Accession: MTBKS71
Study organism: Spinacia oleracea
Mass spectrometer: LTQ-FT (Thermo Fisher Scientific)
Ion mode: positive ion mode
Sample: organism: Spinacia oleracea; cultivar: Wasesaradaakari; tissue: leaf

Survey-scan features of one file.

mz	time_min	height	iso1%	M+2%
1105.688	22.07	1.8e4	-	-
921.421	22.07	1.7e4	-	-
394.903	22.07	1.6e4	-	-
1382.100	22.07	1.6e4	-	-
394.895	22.07	1.4e4	-	-
368.575	22.07	1.2e4	-	-
335.597	22.10	1.5e4	-	-
1036.334	22.10	1.3e4	35	-
610.273	22.14	2.5e4	-	-
431.192	22.14	2.2e4	-	-
1120.733	22.14	1.7e4	-	-
708.273	22.14	1.5e4	-	-
324.622	22.14	1.5e4	-	-
308.001	22.14	1.3e4	-	-
812.419	22.14	1.2e4	-	-
1028.932	22.14	1.0e4	-	-
425.265	22.14	9.6e3	-	-
502.582	22.14	8.9e3	-	-
460.701	22.14	8.2e3	-	-
789.759	22.14	8.2e3	-	-
425.093	22.17	2.8e4	-	-
936.917	22.17	2.4e4	-	-
687.191	22.17	2.1e4	-	-
1134.533	22.17	2.1e4	108	-
667.246	22.17	1.7e4	-	-
671.218	22.17	1.3e4	-	-
649.255	22.17	1.1e4	-	-
207.138	22.17	9.9e3	-	-
207.137	22.17	8.6e3	-	-
368.577	22.21	8.6e3	-	-
926.164	22.24	2.2e4	-	-
552.868	22.24	2.0e4	-	-
926.415	22.24	1.7e4	-	-
612.209	22.24	1.2e4	-	-
503.192	22.24	1.2e4	-	-
492.245	22.24	1.1e4	-	-
350.117	22.27	2.8e4	-	-
1139.657	22.27	1.7e4	-	-
651.252	22.27	1.2e4	-	-
1232.408	22.27	8.9e3	68	-
382.030	22.27	8.5e3	-	-
469.175	22.31	1.2e4	-	-
639.205	22.34	1.8e4	-	-
394.898	22.37	1.8e4	-	-
698.288	22.40	2.8e4	-	-
637.214	22.43	2.8e4	35	-
1089.594	22.43	1.8e4	69	-
1050.573	22.43	1.4e4	74	-
378.030	22.43	9.3e3	-	-
1071.395	22.47	2.0e4	-	-
498.343	22.47	1.4e4	-	-
614.308	22.50	2.4e4	-	-
552.878	22.50	1.6e4	-	-
789.817	22.50	1.6e4	-	-
460.734	22.50	1.4e4	-	-
502.611	22.50	1.1e4	-	-
425.293	22.50	1.1e4	-	-
394.915	22.50	1.1e4	-	-
691.089	22.53	2.2e4	-	-
789.804	22.53	1.7e4	-	-
771.272	22.53	1.6e4	48	-
921.435	22.53	1.3e4	-	-
309.998	22.53	1.1e4	-	-
497.312	22.56	2.8e4	-	-
919.252	22.56	2.7e4	-	-
479.301	22.56	2.0e4	-	-
552.869	22.56	1.6e4	-	-
1382.127	22.56	1.4e4	-	-
966.292	22.56	1.3e4	-	-
425.218	22.56	1.2e4	-	-
425.289	22.56	1.1e4	-	-
461.291	22.56	8.9e3	-	-
541.281	22.60	1.3e4	-	-
810.889	22.63	1.2e4	-	-
266.233	22.63	9.9e3	-	-
987.477	22.63	8.0e3	-	-
691.107	22.70	2.3e4	-	-
614.319	22.70	2.3e4	-	-
552.889	22.70	1.8e4	-	-
789.828	22.70	1.8e4	-	-
394.923	22.70	1.7e4	-	-
425.300	22.70	1.5e4	-	-
502.627	22.70	1.5e4	-	-
460.743	22.70	1.3e4	-	-
368.596	22.70	9.8e3	-	-
351.120	22.70	8.7e3	-	-
691.097	22.73	2.5e4	-	-
394.918	22.73	1.6e4	-	-
921.461	22.73	1.4e4	-	-
1382.162	22.73	1.4e4	-	-
1105.744	22.73	1.3e4	-	-
888.531	22.73	1.0e4	-	-
326.434	22.76	2.7e4	-	-
489.647	22.76	2.4e4	-	-
614.289	22.76	2.3e4	-	-
789.795	22.76	2.2e4	-	-
552.862	22.76	2.0e4	-	-
394.905	22.76	1.5e4	-	-
502.603	22.76	1.5e4	-	-
308.001	22.76	1.4e4	-	-
